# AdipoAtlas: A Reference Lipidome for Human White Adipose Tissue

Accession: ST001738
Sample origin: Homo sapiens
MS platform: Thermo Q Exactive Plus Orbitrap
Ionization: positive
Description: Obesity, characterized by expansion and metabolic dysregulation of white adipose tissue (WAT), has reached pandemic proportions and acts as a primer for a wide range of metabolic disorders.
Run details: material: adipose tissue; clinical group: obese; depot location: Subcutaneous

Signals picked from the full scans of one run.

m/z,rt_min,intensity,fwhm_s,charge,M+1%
162.103,12.63,2.5e5,14,-,-
185.104,12.63,2.0e5,5,-,-
222.172,12.63,2.0e5,8,-,-
158.154,12.65,1.6e6,30,-,-
214.084,12.65,4.3e5,13,-,-
276.196,12.67,2.7e5,8,-,-
214.096,12.70,4.1e5,2,-,-
152.101,12.70,3.2e5,17,-,-
177.077,12.70,2.4e5,29,-,-
218.104,12.70,2.2e5,6,-,-
214.085,12.72,3.7e5,7,-,-
214.095,12.75,3.4e5,9,-,-
169.109,12.76,7.9e5,24,-,-
155.974,12.76,3.8e5,3,-,-
193.109,12.76,3.3e5,34,-,-
197.001,12.76,2.3e5,3,-,-
197.104,12.76,1.9e5,10,-,-
184.108,12.77,2.2e5,55,-,-
214.085,12.82,4.8e5,5,-,-
214.095,12.83,4.2e5,10,-,-
214.085,12.86,5.0e5,6,-,-
191.093,12.87,1.9e5,5,-,-
229.120,12.88,6.2e5,41,1,12
214.108,12.88,2.5e5,4,-,-
242.115,12.88,2.5e5,6,-,-
187.098,12.88,2.1e5,6,-,-
224.114,12.88,2.0e5,17,-,-
183.088,12.89,4.0e5,113,-,-
202.109,12.90,8.5e5,33,-,-
243.136,12.90,3.7e5,33,-,-
258.146,12.90,3.4e5,23,-,-
205.120,12.90,3.3e5,42,-,-
166.098,12.90,2.9e5,71,-,-
155.093,12.90,2.7e5,34,-,-
272.162,12.91,2.5e5,33,-,-
244.131,12.91,2.5e5,15,-,-
214.085,12.93,6.0e5,12,-,-
171.102,12.95,1.9e5,16,-,-
260.162,13.00,2.2e5,20,-,-
195.124,13.00,2.1e5,6,-,-
153.077,13.02,3.0e5,102,-,-
214.085,13.05,4.0e5,8,-,-
187.098,13.06,1.9e5,4,-,-
276.196,13.08,3.0e5,20,-,-
177.055,13.09,1.1e6,92,-,-
223.097,13.09,5.7e5,99,-,-
276.196,13.15,2.7e5,5,-,-
192.125,13.18,1.9e6,34,-,-
206.140,13.18,9.3e5,17,1,11
231.135,13.18,8.1e5,64,-,-
189.114,13.18,4.3e5,16,-,-
152.101,13.18,3.4e5,17,-,-
200.093,13.18,3.2e5,8,-,-
235.167,13.18,2.7e5,9,-,-
187.098,13.18,2.3e5,3,-,-
173.082,13.18,2.2e5,6,-,-
193.145,13.18,2.1e5,4,-,-
230.140,13.18,1.9e5,8,-,-
274.178,13.18,1.9e5,4,-,-
241.120,13.19,2.2e5,6,-,-
215.104,13.20,4.4e5,57,-,-
203.104,13.20,4.1e5,67,-,-
270.146,13.20,2.9e5,8,-,-
276.196,13.21,2.8e5,15,-,-
171.102,13.21,2.0e5,7,-,-
151.097,13.23,3.0e5,191,-,-
155.974,13.30,2.4e5,3,-,-
190.109,13.33,1.7e6,66,-,-
176.093,13.33,1.5e6,96,-,-
204.125,13.33,1.1e6,4,-,-
177.114,13.33,1.1e6,64,-,-
217.120,13.33,9.9e5,64,-,-
161.082,13.33,9.8e5,66,1,13
179.093,13.33,9.0e5,54,-,-
175.098,13.33,8.5e5,7,1,11
167.093,13.33,8.3e5,66,1,8
188.093,13.33,7.4e5,29,-,-
165.077,13.33,7.3e5,66,1,10
206.140,13.33,7.2e5,32,1,12
164.093,13.33,5.9e5,66,-,-
206.104,13.33,5.3e5,54,-,-
152.082,13.33,5.2e5,64,-,-
208.120,13.33,4.1e5,32,-,-
156.077,13.33,3.2e5,32,-,-
196.156,13.33,3.2e5,6,-,-
256.131,13.33,3.2e5,4,-,-
220.120,13.33,3.1e5,14,-,-
214.109,13.33,2.9e5,4,-,-
187.098,13.33,2.3e5,4,-,-
227.104,13.33,2.3e5,7,-,-
162.078,13.33,2.2e5,4,-,-
160.087,13.33,2.2e5,3,-,-
192.088,13.33,2.2e5,65,-,-
164.082,13.33,2.1e5,44,-,-
228.125,13.33,2.0e5,4,-,-
230.140,13.33,2.0e5,11,-,-
257.151,13.33,1.9e5,4,-,-
247.130,13.33,1.9e5,13,-,-
214.085,13.37,5.0e5,9,-,-
159.970,13.41,2.6e6,7,-,-
187.098,13.42,2.0e5,5,-,-
214.108,13.43,2.4e5,8,-,-
152.101,13.43,2.3e5,3,-,-
195.124,13.43,2.0e5,3,-,-
276.196,13.44,2.5e5,8,-,-
214.095,13.45,3.8e5,13,-,-
152.101,13.50,2.7e5,6,-,-
166.134,13.50,1.9e5,6,-,-
158.154,13.56,1.5e6,13,-,-
214.095,13.57,3.6e5,10,-,-
214.086,13.60,4.0e5,6,-,-
276.196,13.62,2.8e5,5,-,-
178.109,13.65,1.5e6,37,-,-
208.156,13.65,3.8e5,11,-,-
152.101,13.65,3.0e5,11,-,-
195.161,13.65,1.9e5,3,-,-
158.154,13.67,1.6e6,10,-,-
223.097,13.68,5.8e5,30,-,-
276.196,13.68,2.8e5,26,-,-
214.109,13.68,2.3e5,11,-,-
171.102,13.69,2.0e5,16,-,-
228.069,13.72,5.0e5,219,-,-
175.985,13.73,2.4e6,13,-,-
158.154,13.79,1.4e6,7,-,-
199.039,13.83,2.1e6,112,-,-
152.101,13.84,2.0e5,8,-,-
162.969,13.94,9.7e5,19,-,-
206.140,13.97,5.7e5,10,-,-
214.085,13.99,5.7e5,14,-,-
152.101,14.01,2.2e5,11,-,-
177.055,14.02,1.1e6,61,-,-
223.097,14.02,5.6e5,11,-,-
171.102,14.03,2.0e5,22,-,-
198.997,14.04,2.1e5,10,-,-
199.006,14.04,1.9e5,20,-,-
218.010,14.06,2.8e5,23,-,-
176.023,14.07,1.1e6,13,1,6
158.978,14.07,7.6e5,24,-,-
176.093,14.09,9.8e5,6,-,-
152.101,14.09,2.5e5,4,1,20
218.010,14.11,2.6e5,2,-,-
198.997,14.11,2.1e5,10,-,-
183.062,14.12,2.0e6,18,-,-
202.994,14.12,1.9e6,30,-,-
201.976,14.12,5.1e5,21,-,-
198.997,14.15,2.4e5,8,-,-
158.978,14.17,7.6e5,4,-,-
152.101,14.17,2.0e5,13,-,-
162.113,14.17,5.8e5,21,-,-
162.969,14.18,1.3e6,11,-,-
183.062,14.21,1.9e6,3,-,-
158.154,14.22,1.4e6,6,-,-
164.967,14.22,6.3e5,36,-,-
218.010,14.22,3.6e5,8,-,-
183.062,14.25,2.0e6,2,-,-
233.915,14.25,2.5e5,40,-,-
176.023,14.26,1.3e6,10,-,-
158.978,14.26,8.4e5,5,-,-
153.114,14.27,1.9e6,5,-,-
199.006,14.30,2.3e5,27,-,-
214.095,14.31,4.2e5,15,-,-
176.023,14.35,1.2e6,7,1,6
153.114,14.36,2.0e6,7,-,-
179.978,14.37,3.7e5,33,-,-
218.010,14.37,2.9e5,5,-,-
162.969,14.39,1.5e6,12,-,-
201.002,14.39,2.0e5,3,-,-
158.978,14.40,8.5e5,7,-,-
163.098,14.41,2.6e6,3,-,-
165.114,14.41,1.7e6,12,-,-
161.082,14.41,1.2e6,2,-,-
178.109,14.41,1.1e6,12,-,-
176.093,14.41,8.7e5,5,1,8
179.093,14.41,6.9e5,2,-,-
165.077,14.41,5.7e5,5,-,-
156.077,14.41,2.6e5,3,-,-
150.103,14.41,2.4e5,12,-,-
223.064,14.41,2.3e5,3,-,-
184.108,14.41,2.2e5,6,-,-
205.120,14.41,2.1e5,8,-,-
176.023,14.43,1.2e6,11,-,-
217.050,14.43,6.9e5,52,-,-
214.085,14.43,3.9e5,6,-,-
199.039,14.44,2.7e6,4,-,-
214.085,14.45,5.1e5,10,-,-
204.994,14.47,5.1e5,70,-,-
201.002,14.47,2.1e5,6,-,-
171.102,14.47,2.0e5,4,-,-
198.997,14.49,2.3e5,14,-,-
165.051,14.49,2.1e6,77,-,-
183.062,14.49,2.1e6,14,-,-
198.998,14.49,1.9e5,12,-,-
218.010,14.55,3.3e5,20,-,-
199.006,14.56,2.4e5,13,-,-
214.095,14.56,4.0e5,15,-,-
214.085,14.56,3.6e5,5,-,-
203.070,14.57,2.3e5,65,-,-
201.002,14.58,2.1e5,6,-,-
153.114,14.60,1.3e6,5,-,-
206.140,14.60,3.2e5,2,-,-
198.997,14.62,2.1e5,9,-,-
205.994,14.63,5.4e5,59,1,11
183.062,14.64,1.9e6,2,-,-
171.149,14.64,7.7e5,29,-,-
201.002,14.67,1.9e5,6,-,-
176.023,14.68,1.2e6,7,-,-
214.095,14.69,4.1e5,7,-,-
199.006,14.69,2.4e5,15,-,-
214.085,14.71,6.4e5,12,-,-
205.086,14.71,1.9e5,7,-,-
153.114,14.72,1.6e6,6,-,-
165.114,14.72,1.4e6,5,-,-
279.159,14.74,7.8e5,303,-,-
223.097,14.74,5.7e5,37,-,-
163.098,14.76,2.6e6,3,-,-
165.114,14.76,1.8e6,3,-,-
179.129,14.76,6.8e5,2,-,-
152.118,14.76,5.8e5,2,-,-
181.145,14.76,4.1e5,2,-,-
208.156,14.76,3.4e5,5,-,-
164.118,14.76,2.7e5,3,-,-
154.134,14.76,2.4e5,5,-,-
245.151,14.76,2.3e5,6,-,-
235.167,14.76,2.1e5,2,-,-
152.101,14.81,2.3e5,10,-,-
214.085,14.81,2.2e5,2,-,-
198.997,14.82,2.9e5,6,-,-
206.140,14.83,4.9e5,4,-,-
183.124,14.83,2.3e5,4,-,-
171.102,14.83,1.9e5,5,-,-
214.084,14.84,4.9e5,5,-,-
214.085,14.90,5.1e5,7,-,-
165.114,14.93,1.2e6,4,-,-
201.002,14.93,2.2e5,12,-,-
158.154,14.94,1.5e6,13,-,-
